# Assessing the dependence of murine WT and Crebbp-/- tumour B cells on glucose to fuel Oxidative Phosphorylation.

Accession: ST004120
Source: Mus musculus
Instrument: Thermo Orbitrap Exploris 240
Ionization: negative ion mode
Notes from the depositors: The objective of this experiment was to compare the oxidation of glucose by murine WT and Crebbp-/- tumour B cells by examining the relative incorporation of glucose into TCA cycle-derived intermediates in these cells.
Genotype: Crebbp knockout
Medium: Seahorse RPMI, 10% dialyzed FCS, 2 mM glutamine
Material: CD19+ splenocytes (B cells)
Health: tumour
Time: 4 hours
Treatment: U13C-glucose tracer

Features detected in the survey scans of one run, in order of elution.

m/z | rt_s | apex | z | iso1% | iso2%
140.966 | 881 | 6.4e4 | - | - | -
280.873 | 882 | 4.6e4 | - | - | -
371.966 | 882 | 3.8e4 | - | - | -
411.958 | 883 | 4.3e4 | - | - | -
96.970 | 884 | 4.8e5 | - | - | -
290.029 | 885 | 8.0e4 | - | - | -
272.019 | 885 | 9.7e4 | - | - | -
169.098 | 886 | 2.8e5 | - | - | -
222.915 | 886 | 2.4e5 | - | - | -
294.911 | 886 | 4.3e4 | - | - | -
347.987 | 886 | 3.8e4 | - | - | -
234.945 | 889 | 5.7e4 | - | - | -
346.845 | 889 | 4.1e4 | - | - | -
196.936 | 890 | 7.1e4 | - | - | -
255.901 | 890 | 3.4e4 | - | - | -
312.011 | 891 | 1.8e5 | - | - | -
224.916 | 891 | 1.5e5 | - | - | -
286.922 | 893 | 7.7e4 | - | - | -
244.906 | 893 | 7.5e4 | - | - | -
300.917 | 893 | 3.6e4 | - | - | -
262.907 | 894 | 2.2e5 | - | - | -
328.879 | 894 | 2.2e5 | - | - | -
246.930 | 894 | 1.6e5 | 1 | 11 | 14
247.912 | 894 | 5.0e4 | - | - | -
300.894 | 894 | 4.3e4 | - | - | -
353.876 | 894 | 3.6e4 | - | - | -
310.878 | 895 | 7.2e4 | - | - | -
341.868 | 895 | 3.9e4 | - | - | -
308.883 | 895 | 3.6e4 | - | - | -
394.851 | 896 | 1.6e5 | - | - | -
377.983 | 896 | 1.3e5 | - | - | -
370.872 | 896 | 1.2e5 | - | - | -
417.975 | 896 | 1.0e5 | - | - | -
483.947 | 896 | 7.3e4 | - | - | -
304.901 | 896 | 6.7e4 | - | - | -
330.880 | 896 | 6.5e4 | - | - | -
456.834 | 896 | 5.3e4 | - | - | -
288.887 | 896 | 4.8e4 | - | - | -
368.872 | 896 | 4.6e4 | - | - | -
320.874 | 896 | 4.5e4 | - | - | -
406.858 | 896 | 3.9e4 | - | - | -
523.940 | 896 | 3.6e4 | - | - | -
527.973 | 896 | 3.4e4 | - | - | -
373.856 | 896 | 3.2e4 | - | - | -
264.908 | 897 | 1.2e5 | - | - | -
500.815 | 897 | 1.2e5 | - | - | -
352.894 | 897 | 1.1e5 | - | - | -
372.893 | 897 | 9.4e4 | - | - | -
350.870 | 897 | 8.3e4 | - | - | -
418.866 | 897 | 8.2e4 | - | - | -
416.842 | 897 | 8.0e4 | - | - | -
258.909 | 897 | 7.4e4 | - | - | -
589.911 | 897 | 6.9e4 | - | - | -
250.920 | 897 | 6.7e4 | - | - | -
458.826 | 897 | 5.7e4 | - | - | -
611.956 | 897 | 5.6e4 | - | - | -
438.865 | 897 | 5.6e4 | - | - | -
306.922 | 897 | 5.0e4 | - | - | -
333.880 | 897 | 4.7e4 | - | - | -
545.809 | 897 | 4.6e4 | - | - | -
522.806 | 897 | 4.4e4 | - | - | -
484.838 | 897 | 3.8e4 | - | - | -
426.838 | 897 | 3.8e4 | - | - | -
412.886 | 897 | 3.8e4 | - | - | -
512.822 | 897 | 3.7e4 | - | - | -
446.834 | 897 | 3.3e4 | - | - | -
458.858 | 897 | 3.3e4 | - | - | -
330.890 | 897 | 3.2e4 | - | - | -
393.852 | 897 | 3.2e4 | - | - | -
240.950 | 897 | 3.0e4 | - | - | -
291.895 | 898 | 2.4e5 | - | - | -
344.877 | 898 | 2.3e5 | - | - | -
417.855 | 898 | 1.9e5 | - | - | -
434.843 | 898 | 1.5e5 | - | - | -
436.844 | 898 | 1.2e5 | - | - | -
470.837 | 898 | 8.9e4 | - | - | -
312.902 | 898 | 6.3e4 | - | - | -
408.855 | 898 | 6.1e4 | - | - | -
478.858 | 898 | 5.5e4 | - | - | -
283.906 | 898 | 5.4e4 | - | - | -
564.791 | 898 | 5.2e4 | - | - | -
606.779 | 898 | 4.7e4 | - | - | -
492.826 | 898 | 3.1e4 | - | - | -
96.970 | 899 | 4.2e5 | - | - | -
364.873 | 899 | 2.2e5 | - | - | -
450.841 | 899 | 1.9e5 | - | - | -
409.867 | 899 | 1.8e5 | - | - | -
336.889 | 899 | 1.7e5 | - | - | -
311.891 | 899 | 1.7e5 | - | - | -
356.885 | 899 | 1.6e5 | 2 | 25 | -
303.903 | 899 | 1.5e5 | 2 | 23 | -
376.865 | 899 | 1.5e5 | - | - | -
442.853 | 899 | 9.3e4 | - | - | -
375.869 | 899 | 8.2e4 | - | - | -
524.830 | 899 | 4.8e4 | - | - | -
598.792 | 899 | 3.7e4 | - | - | -
210.081 | 899 | 3.5e4 | - | - | -
562.798 | 899 | 3.5e4 | - | - | -
544.829 | 899 | 3.1e4 | - | - | -
628.770 | 899 | 3.1e4 | - | - | -
